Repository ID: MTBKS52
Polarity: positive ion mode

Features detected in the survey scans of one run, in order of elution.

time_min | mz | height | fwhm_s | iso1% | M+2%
1.25 | 408.021 | 1.3e1 | 4 | - | -
1.27 | 111.009 | 2.3e1 | 3 | - | -
1.28 | 396.030 | 3.9e1 | 5 | - | -
1.29 | 148.058 | 5.4e1 | 4 | - | -
1.29 | 130.048 | 4.5e1 | 5 | - | -
1.29 | 393.992 | 2.6e1 | 3 | - | -
1.29 | 130.966 | 1.2e1 | 7 | - | -
1.29 | 263.959 | 1.8e1 | 2 | - | -
1.30 | 543.113 | 4.6e1 | 4 | - | -
1.30 | 265.014 | 1.3e1 | 5 | - | -
1.31 | 514.126 | 5.5e1 | 3 | - | -
1.31 | 152.052 | 3.7e1 | 6 | - | -
1.31 | 128.077 | 1.1e1 | 3 | - | -
1.32 | 152.057 | 4.8e1 | 4 | - | -
1.32 | 460.198 | 4.8e1 | 2 | - | -
1.32 | 115.041 | 3.2e1 | 6 | - | -
1.32 | 645.158 | 2.8e1 | 3 | - | -
1.32 | 127.037 | 2.1e1 | 6 | - | -
1.32 | 145.965 | 1.4e1 | 4 | - | -
1.33 | 261.054 | 3.7e1 | 6 | - | -
1.33 | 157.016 | 3.5e1 | 6 | - | -
1.33 | 112.050 | 3.4e1 | 2 | - | -
1.34 | 217.128 | 5.7e1 | 3 | - | -
1.34 | 124.039 | 4.9e1 | 3 | - | -
1.34 | 392.981 | 1.7e1 | 7 | - | -
1.34 | 139.004 | 5.7e1 | 9 | - | -
1.34 | 148.062 | 4.5e1 | 18 | - | -
1.34 | 393.984 | 3.4e1 | 6 | - | -
1.34 | 130.053 | 3.0e1 | 2 | - | -
1.36 | 175.110 | 2.1e1 | 4 | - | -
1.37 | 115.038 | 2.4e1 | 6 | - | -
1.37 | 189.042 | 2.2e1 | 4 | - | -
1.37 | 128.951 | 1.6e1 | 6 | - | -
1.40 | 130.049 | 3.3e1 | 4 | - | -
1.40 | 437.979 | 2.7e1 | 6 | - | -
1.40 | 130.965 | 1.7e1 | 5 | - | -
1.40 | 113.965 | 1.4e1 | 4 | - | -
1.40 | 141.961 | 2.9e1 | 13 | - | -
1.42 | 433.967 | 1.3e1 | 4 | - | -
1.42 | 203.055 | 1.2e1 | 3 | - | -
1.43 | 104.055 | 4.0e1 | 6 | - | -
1.44 | 158.964 | 1.6e1 | 7 | - | -
1.45 | 419.958 | 3.8e1 | 4 | - | -
1.45 | 104.105 | 5.2e1 | 4 | - | -
1.45 | 391.976 | 2.5e1 | 4 | - | -
1.46 | 134.045 | 2.1e1 | 7 | - | -
1.47 | 261.055 | 2.7e1 | 4 | - | -
1.47 | 201.962 | 2.4e1 | 4 | - | -
1.48 | 544.072 | 2.4e1 | 3 | - | -
1.49 | 166.053 | 1.2e1 | 4 | - | -
1.50 | 405.985 | 5.5e1 | 5 | - | -
1.50 | 143.035 | 5.1e1 | 4 | - | -
1.51 | 141.958 | 2.3e1 | 4 | - | -
1.51 | 130.968 | 1.7e1 | 3 | - | -
1.51 | 462.982 | 4.5e1 | 3 | - | -
1.52 | 227.016 | 5.3e1 | 8 | - | -
1.52 | 113.025 | 5.1e1 | 8 | - | -
1.52 | 147.076 | 1.9e1 | 6 | - | -
1.53 | 141.017 | 4.0e1 | 8 | - | -
1.53 | 335.959 | 3.3e1 | 5 | - | -
1.53 | 452.991 | 3.2e1 | 8 | - | -
1.53 | 303.989 | 1.3e1 | 6 | - | -
1.54 | 394.983 | 6.2e1 | 6 | - | -
1.54 | 407.026 | 3.2e1 | 5 | - | -
1.54 | 116.070 | 1.4e1 | 4 | - | -
1.54 | 314.984 | 1.2e1 | 6 | - | -
1.55 | 439.984 | 4.7e1 | 4 | - | -
1.55 | 588.052 | 2.4e1 | 10 | - | -
1.56 | 215.021 | 5.7e1 | 6 | - | -
1.56 | 175.025 | 4.0e1 | 10 | - | -
1.56 | 442.965 | 3.9e1 | 5 | - | -
1.56 | 682.901 | 2.8e1 | 3 | 65 | -
1.56 | 420.975 | 2.2e1 | 5 | - | -
1.56 | 189.033 | 1.6e1 | 4 | - | -
1.56 | 289.978 | 1.5e1 | 5 | - | -
1.56 | 409.014 | 6.9e1 | 4 | - | -
1.57 | 147.028 | 4.0e1 | 7 | - | -
1.57 | 589.068 | 3.4e1 | 8 | - | -
1.57 | 248.032 | 2.6e1 | 5 | - | -
1.58 | 347.975 | 1.7e1 | 5 | - | -
1.58 | 256.131 | 1.7e1 | 4 | - | -
1.60 | 201.958 | 3.0e1 | 6 | - | -
1.60 | 451.984 | 2.5e1 | 6 | - | -
1.62 | 143.959 | 1.9e1 | 3 | - | -
1.62 | 229.156 | 4.3e1 | 11 | - | -
1.65 | 148.058 | 2.1e1 | 5 | - | -
1.67 | 127.037 | 1.8e1 | 6 | - | -
1.67 | 383.063 | 1.2e1 | 4 | - | -
1.67 | 228.966 | 3.6e1 | 5 | - | -
1.67 | 128.954 | 2.4e1 | 14 | - | -
1.70 | 338.095 | 3.0e1 | 3 | - | -
1.71 | 568.134 | 1.9e1 | 4 | - | -
1.72 | 348.071 | 4.9e1 | 4 | - | -
1.73 | 114.974 | 1.2e1 | 7 | - | -
1.73 | 674.176 | 1.4e1 | 3 | - | -
1.74 | 338.089 | 3.6e1 | 3 | - | -
1.75 | 186.959 | 1.5e1 | 5 | - | -
1.76 | 275.989 | 1.3e1 | 5 | - | -
1.77 | 141.960 | 4.7e1 | 16 | - | -
1.77 | 170.082 | 3.5e1 | 5 | - | -
1.78 | 143.959 | 1.9e1 | 7 | - | -
1.78 | 292.137 | 1.9e1 | 3 | - | -
1.78 | 152.063 | 2.3e1 | 5 | - | -
1.78 | 143.036 | 1.5e1 | 7 | - | -
1.79 | 172.060 | 1.1e1 | 7 | - | -
1.80 | 323.580 | 2.1e1 | 5 | - | -
1.81 | 124.049 | 4.7e1 | 6 | - | -
1.81 | 121.066 | 4.0e1 | 5 | - | -
1.81 | 556.130 | 1.9e1 | 4 | - | -
1.81 | 104.108 | 1.6e1 | 8 | - | -
1.81 | 386.100 | 1.2e1 | 5 | - | -
1.82 | 229.155 | 6.7e1 | 8 | - | -
1.82 | 538.131 | 4.6e1 | 3 | - | -
1.82 | 148.062 | 2.7e1 | 6 | - | -
1.82 | 313.570 | 2.4e1 | 4 | - | -
1.82 | 794.049 | 1.5e1 | 4 | - | -
1.83 | 153.076 | 1.4e1 | 3 | - | -
1.84 | 297.104 | 2.1e1 | 3 | - | -
1.85 | 277.033 | 3.5e1 | 6 | - | -
1.86 | 166.062 | 6.0e1 | 3 | - | -
1.86 | 524.203 | 3.4e1 | 6 | - | -
1.87 | 130.967 | 3.3e1 | 19 | - | -
1.87 | 213.978 | 2.6e1 | 4 | - | -
1.87 | 261.010 | 2.4e1 | 5 | - | -
1.87 | 145.012 | 1.1e1 | 5 | - | -
1.88 | 290.984 | 3.5e1 | 5 | - | -
1.88 | 205.121 | 3.0e1 | 4 | - | -
1.88 | 304.150 | 1.5e1 | 4 | - | -
1.89 | 166.059 | 6.7e1 | 4 | - | -
1.89 | 615.153 | 4.4e1 | 3 | - | -
1.89 | 217.956 | 3.4e1 | 4 | - | -
1.89 | 485.118 | 2.4e1 | 5 | - | -
1.89 | 215.983 | 1.9e1 | 3 | - | -
1.89 | 381.067 | 1.6e1 | 4 | - | -
1.89 | 275.561 | 1.5e1 | 4 | - | -
1.89 | 199.940 | 1.2e1 | 6 | - | -
1.89 | 355.073 | 6.7e1 | 3 | - | -
1.89 | 241.156 | 5.7e1 | 11 | - | -
1.89 | 275.018 | 4.5e1 | 7 | - | -
1.89 | 219.133 | 4.2e1 | 6 | - | -
1.89 | 279.098 | 1.6e1 | 4 | - | -
1.89 | 175.093 | 1.2e1 | 5 | - | -
1.90 | 189.955 | 5.4e1 | 5 | - | -
1.90 | 328.152 | 2.4e1 | 4 | - | -
1.90 | 188.054 | 1.2e1 | 2 | - | -
1.91 | 152.056 | 5.9e1 | 6 | - | -
1.91 | 221.092 | 2.5e1 | 4 | - | -
1.92 | 247.132 | 4.3e1 | 4 | - | -
1.92 | 159.028 | 2.2e1 | 8 | - | -
1.93 | 189.125 | 3.3e1 | 4 | - | -
1.93 | 142.049 | 2.3e1 | 6 | - | -
1.93 | 449.213 | 1.9e1 | 5 | - | -
1.94 | 205.036 | 2.2e1 | 4 | - | -
1.94 | 169.013 | 4.8e1 | 5 | - | -
1.95 | 130.970 | 3.0e1 | 4 | - | -
1.96 | 349.078 | 3.8e1 | 4 | - | -
1.96 | 128.952 | 2.3e1 | 5 | - | -
2.00 | 229.150 | 5.9e1 | 8 | - | -
2.00 | 130.966 | 2.7e1 | 5 | - | -
2.00 | 158.001 | 1.3e1 | 5 | - | -
2.01 | 702.121 | 2.3e1 | 5 | - | -
2.03 | 233.150 | 4.7e1 | 3 | - | -
2.03 | 781.298 | 2.5e1 | 3 | - | -
2.05 | 288.206 | 3.2e1 | 4 | - | -
2.05 | 116.069 | 2.5e1 | 5 | - | -
2.05 | 285.107 | 2.0e1 | 4 | - | -
2.05 | 385.252 | 2.1e1 | 3 | - | -
2.06 | 778.291 | 1.5e1 | 2 | - | -
2.10 | 326.176 | 2.0e1 | 3 | - | -
2.11 | 261.146 | 5.6e1 | 2 | - | -
2.11 | 239.103 | 2.8e1 | 6 | - | -
2.11 | 145.928 | 1.3e1 | 5 | - | -
2.11 | 141.960 | 5.4e1 | 22 | - | -
2.11 | 246.143 | 1.7e1 | 5 | - | -
2.11 | 148.058 | 1.3e1 | 3 | - | -
2.13 | 184.059 | 4.2e1 | 4 | - | -
2.13 | 186.952 | 2.6e1 | 4 | - | -
2.14 | 241.155 | 2.9e1 | 8 | - | -
2.14 | 171.026 | 1.9e1 | 6 | - | -
2.15 | 322.084 | 1.7e1 | 5 | - | -
2.15 | 115.963 | 1.3e1 | 3 | - | -
2.17 | 123.040 | 1.6e1 | 3 | - | -
2.18 | 478.101 | 3.6e1 | 4 | - | -
2.18 | 338.073 | 1.2e1 | 2 | - | -
2.19 | 157.998 | 1.9e1 | 11 | - | -
2.20 | 366.131 | 1.3e1 | 3 | - | -
2.20 | 143.959 | 1.3e1 | 11 | - | -
2.20 | 127.038 | 1.2e1 | 4 | - | -
2.21 | 464.071 | 1.8e1 | 5 | - | -
2.22 | 568.134 | 5.0e1 | 3 | - | -
2.22 | 481.088 | 2.0e1 | 5 | - | -
2.22 | 102.019 | 1.2e1 | 6 | - | -
2.22 | 113.965 | 5.8e1 | 25 | - | -
2.22 | 186.958 | 2.6e1 | 14 | - | -
2.22 | 114.973 | 1.8e1 | 10 | - | -
2.23 | 307.077 | 1.5e1 | 3 | - | -
2.23 | 322.083 | 1.3e1 | 4 | - | -
2.24 | 150.055 | 3.6e1 | 3 | - | -
2.24 | 189.124 | 1.5e1 | 4 | - | -
2.25 | 130.007 | 1.1e1 | 7 | - | -
2.26 | 291.077 | 1.6e1 | 4 | - | -
2.26 | 299.078 | 1.3e1 | 6 | - | -
2.26 | 114.968 | 1.1e1 | 4 | - | -
2.28 | 121.032 | 1.2e1 | 4 | - | -
2.29 | 296.135 | 2.0e1 | 5 | - | -
2.32 | 538.124 | 4.4e1 | 5 | - | -
2.32 | 388.221 | 2.6e1 | 2 | - | -
2.32 | 253.121 | 2.2e1 | 4 | - | -
2.32 | 140.048 | 1.9e1 | 5 | - | -
2.33 | 111.015 | 1.7e1 | 6 | - | -
2.33 | 303.148 | 1.6e1 | 2 | - | -
2.33 | 286.138 | 3.4e1 | 6 | - | -
2.35 | 145.930 | 1.7e1 | 4 | - | -
2.36 | 374.114 | 5.7e1 | 3 | - | -
2.37 | 314.187 | 2.5e1 | 5 | - | -
2.37 | 275.104 | 2.4e1 | 3 | - | -
2.37 | 120.079 | 1.9e1 | 3 | - | -
2.38 | 179.048 | 4.3e1 | 3 | - | -
2.38 | 215.141 | 3.6e1 | 3 | - | -
2.38 | 166.081 | 1.7e1 | 6 | - | -
2.39 | 162.024 | 2.2e1 | 7 | - | -
2.39 | 158.003 | 2.2e1 | 7 | - | -
2.39 | 293.116 | 1.6e1 | 3 | - | -
2.39 | 304.153 | 1.5e1 | 4 | - | -
2.40 | 217.151 | 6.7e1 | 3 | - | -
2.40 | 166.089 | 2.2e1 | 6 | - | -
2.41 | 322.088 | 1.6e1 | 7 | - | -
2.41 | 115.964 | 1.2e1 | 12 | - | -
2.43 | 130.968 | 5.5e1 | 40 | - | -
2.44 | 386.004 | 1.2e1 | 4 | - | -
2.44 | 169.050 | 4.9e1 | 3 | - | -
2.44 | 114.971 | 1.4e1 | 7 | - | -
2.45 | 187.062 | 3.9e1 | 3 | - | -
2.45 | 215.137 | 2.7e1 | 6 | - | -
2.45 | 389.197 | 1.5e1 | 4 | - | -
2.46 | 111.020 | 2.7e1 | 11 | - | -
2.51 | 219.967 | 6.3e1 | 4 | - | -
2.51 | 130.011 | 1.2e1 | 3 | - | -
2.52 | 189.957 | 4.7e1 | 4 | - | -
2.52 | 291.955 | 1.6e1 | 4 | - | -
2.53 | 180.089 | 2.4e1 | 4 | - | -
2.55 | 149.059 | 6.8e1 | 4 | - | -
2.55 | 103.053 | 6.3e1 | 3 | - | -
2.55 | 452.166 | 4.2e1 | 6 | - | -
2.55 | 107.050 | 3.2e1 | 4 | - | -
2.55 | 168.089 | 2.7e1 | 3 | - | -
2.56 | 338.097 | 5.2e1 | 6 | - | -
2.56 | 120.348 | 3.4e1 | 2 | - | -
2.57 | 522.261 | 3.3e1 | 2 | - | -
2.58 | 215.138 | 1.6e1 | 3 | - | -
2.59 | 395.124 | 2.8e1 | 2 | - | -
2.59 | 158.006 | 1.8e1 | 4 | - | -
2.59 | 114.969 | 1.5e1 | 4 | - | -
2.59 | 143.956 | 1.2e1 | 6 | - | -
2.60 | 219.136 | 1.6e1 | 5 | - | -
2.60 | 745.360 | 4.0e1 | 7 | 35 | -
2.60 | 348.180 | 3.3e1 | 3 | - | -
2.60 | 173.126 | 1.2e1 | 4 | - | -
2.61 | 434.157 | 6.9e1 | 8 | 35 | -
2.62 | 206.044 | 4.9e1 | 3 | - | -
2.62 | 332.181 | 2.0e1 | 3 | - | -
2.62 | 115.969 | 1.3e1 | 5 | - | -
2.63 | 369.087 | 2.5e1 | 4 | - | -
2.63 | 215.143 | 1.3e1 | 4 | - | -
2.64 | 290.177 | 1.5e1 | 4 | - | -
2.65 | 169.052 | 2.4e1 | 3 | - | -
2.66 | 371.003 | 3.7e1 | 5 | - | -
2.66 | 252.079 | 2.4e1 | 4 | - | -
2.66 | 274.180 | 2.2e1 | 3 | - | -
2.66 | 155.034 | 4.3e1 | 4 | - | -
2.67 | 412.036 | 1.3e1 | 4 | - | -
2.67 | 170.052 | 1.2e1 | 4 | - | -
2.68 | 249.127 | 5.0e1 | 3 | - | -
2.71 | 314.053 | 1.3e1 | 4 | - | -
2.71 | 422.156 | 6.1e1 | 7 | - | -
2.71 | 184.096 | 1.8e1 | 2 | - | -
2.71 | 309.089 | 1.5e1 | 6 | - | -
2.72 | 494.228 | 3.0e1 | 2 | - | -
2.72 | 145.932 | 2.3e1 | 4 | - | -
2.73 | 272.167 | 1.6e1 | 3 | - | -
2.73 | 286.174 | 1.2e1 | 6 | - | -
2.74 | 201.120 | 2.3e1 | 5 | - | -
2.74 | 158.003 | 2.2e1 | 6 | - | -
2.74 | 182.971 | 1.6e1 | 6 | - | -
2.75 | 173.128 | 3.3e1 | 3 | - | -
2.76 | 279.134 | 6.6e1 | 2 | - | -
2.76 | 115.966 | 1.7e1 | 10 | - | -
2.77 | 516.218 | 2.3e1 | 5 | - | -
2.78 | 158.083 | 2.5e1 | 5 | - | -
2.78 | 526.025 | 2.0e1 | 2 | - | -
2.79 | 260.162 | 6.8e1 | 3 | - | -
2.79 | 159.028 | 4.1e1 | 6 | - | -
2.80 | 120.079 | 1.4e1 | 4 | - | -
2.81 | 322.213 | 2.9e1 | 5 | - | -
2.81 | 449.219 | 1.4e1 | 3 | - | -
2.82 | 130.967 | 6.0e1 | 14 | - | -
2.82 | 422.166 | 3.1e1 | 3 | - | -
2.82 | 102.015 | 1.4e1 | 7 | - | -
2.82 | 111.981 | 1.4e1 | 5 | - | -
2.83 | 169.980 | 1.5e1 | 6 | - | -
2.84 | 177.053 | 1.5e1 | 6 | - | -
2.85 | 275.015 | 2.0e1 | 4 | - | -
2.86 | 159.032 | 4.5e1 | 3 | - | -
2.86 | 132.102 | 4.5e1 | 2 | - | -
2.86 | 254.087 | 2.9e1 | 6 | - | -
2.87 | 187.022 | 1.2e1 | 3 | - | -
2.89 | 141.960 | 5.2e1 | 29 | - | -
2.90 | 143.958 | 1.2e1 | 3 | - | -
2.92 | 363.162 | 1.5e1 | 5 | - | -
2.92 | 112.958 | 1.4e1 | 5 | - | -
2.92 | 185.163 | 1.1e1 | 4 | - | -
2.93 | 243.137 | 6.4e1 | 3 | - | -
2.93 | 335.111 | 5.1e1 | 3 | - | -
2.93 | 314.182 | 2.0e1 | 2 | - | -
2.95 | 417.222 | 1.3e1 | 3 | - | -
2.96 | 332.218 | 3.8e1 | 3 | - | -
2.96 | 145.932 | 1.7e1 | 7 | - | -
2.96 | 116.070 | 1.4e1 | 4 | - | -
2.97 | 359.223 | 2.1e1 | 3 | - | -
2.97 | 115.966 | 1.3e1 | 10 | - | -
2.98 | 112.014 | 1.5e1 | 6 | - | -
2.99 | 130.966 | 5.8e1 | 6 | - | -
2.99 | 114.976 | 1.2e1 | 10 | - | -
3.00 | 235.057 | 2.1e1 | 3 | - | -
3.00 | 461.222 | 1.7e1 | 5 | - | -
3.00 | 114.972 | 1.5e1 | 7 | - | -
3.01 | 158.008 | 1.7e1 | 6 | - | -
3.01 | 320.176 | 1.6e1 | 2 | - | -
3.02 | 158.004 | 2.2e1 | 7 | - | -
3.02 | 112.960 | 1.4e1 | 8 | - | -
3.04 | 111.984 | 1.7e1 | 4 | - | -
3.05 | 128.952 | 5.4e1 | 50 | - | -
3.08 | 206.047 | 4.3e1 | 2 | - | -
3.08 | 886.217 | 2.4e1 | 4 | - | -
3.09 | 151.994 | 2.7e1 | 3 | - | -
3.09 | 115.963 | 1.5e1 | 10 | - | -
3.09 | 450.152 | 5.7e1 | 6 | - | -
3.10 | 230.160 | 1.6e1 | 3 | - | -
3.11 | 334.135 | 1.6e1 | 2 | - | -
3.11 | 402.236 | 1.3e1 | 3 | - | -
3.12 | 145.933 | 1.3e1 | 5 | - | -
3.14 | 130.968 | 5.6e1 | 13 | - | -
3.14 | 158.002 | 2.0e1 | 6 | - | -
3.14 | 169.977 | 1.2e1 | 7 | - | -
3.15 | 727.211 | 1.2e1 | 3 | - | -
3.17 | 141.961 | 4.5e1 | 9 | - | -
3.19 | 114.972 | 1.5e1 | 2 | - | -
3.20 | 223.106 | 3.4e1 | 3 | - | -
3.21 | 146.060 | 6.0e1 | 4 | - | -
3.21 | 190.080 | 3.3e1 | 3 | - | -
3.21 | 209.092 | 2.3e1 | 3 | - | -
3.21 | 886.221 | 2.3e1 | 2 | - | -
3.21 | 111.983 | 1.5e1 | 7 | - | -
3.23 | 483.047 | 5.9e1 | 3 | - | -
3.23 | 249.074 | 4.2e1 | 5 | - | -
3.23 | 140.045 | 2.0e1 | 4 | - | -
3.24 | 165.057 | 1.7e1 | 4 | - | -
3.25 | 787.181 | 5.9e1 | 4 | - | -
3.25 | 128.953 | 4.2e1 | 7 | - | -
3.26 | 599.159 | 3.9e1 | 4 | - | -
3.26 | 166.086 | 2.3e1 | 3 | - | -
3.28 | 115.967 | 1.3e1 | 6 | - | -
3.30 | 128.950 | 4.9e1 | 4 | - | -
3.30 | 111.020 | 3.4e1 | 16 | - | -
3.30 | 727.190 | 2.1e1 | 4 | - | -
3.31 | 130.969 | 5.7e1 | 3 | - | -
3.31 | 374.233 | 3.9e1 | 3 | - | -
3.32 | 514.056 | 2.4e1 | 2 | - | -
3.33 | 171.064 | 4.1e1 | 3 | - | -
3.33 | 170.057 | 2.5e1 | 2 | - | -
3.33 | 460.237 | 1.5e1 | 3 | - | -
3.33 | 375.224 | 1.3e1 | 3 | - | -
3.33 | 305.155 | 1.2e1 | 2 | - | -
3.34 | 195.066 | 2.0e1 | 3 | - | -
3.34 | 100.509 | 1.5e1 | 5 | - | -
3.35 | 156.965 | 1.4e1 | 2 | - | -
3.36 | 130.967 | 5.7e1 | 3 | - | -
3.36 | 115.962 | 1.8e1 | 5 | - | -
3.36 | 112.019 | 1.4e1 | 12 | - | -
3.37 | 145.087 | 2.3e1 | 4 | - | -
3.38 | 190.051 | 2.4e1 | 4 | - | -
3.39 | 114.090 | 1.7e1 | 3 | - | -
3.39 | 259.113 | 1.6e1 | 5 | - | -
3.39 | 112.963 | 1.4e1 | 5 | - | -
3.40 | 743.182 | 2.4e1 | 5 | - | -
3.42 | 128.953 | 5.5e1 | 7 | - | -
3.42 | 568.107 | 2.5e1 | 4 | - | -
3.42 | 551.915 | 2.8e1 | 4 | - | -
3.43 | 147.045 | 3.5e1 | 4 | - | -
3.43 | 145.939 | 1.4e1 | 7 | - | -
3.46 | 130.008 | 1.3e1 | 6 | - | -
3.46 | 436.172 | 1.2e1 | 2 | - | -
3.48 | 693.076 | 5.3e1 | 2 | - | -
3.48 | 115.965 | 1.5e1 | 4 | - | -
3.48 | 113.965 | 6.4e1 | 61 | - | -
3.49 | 186.958 | 3.3e1 | 25 | - | -
3.50 | 128.951 | 4.9e1 | 13 | - | -
3.50 | 262.110 | 4.0e1 | 4 | - | -
3.51 | 158.002 | 3.1e1 | 16 | - | -
3.51 | 111.018 | 2.8e1 | 9 | - | -
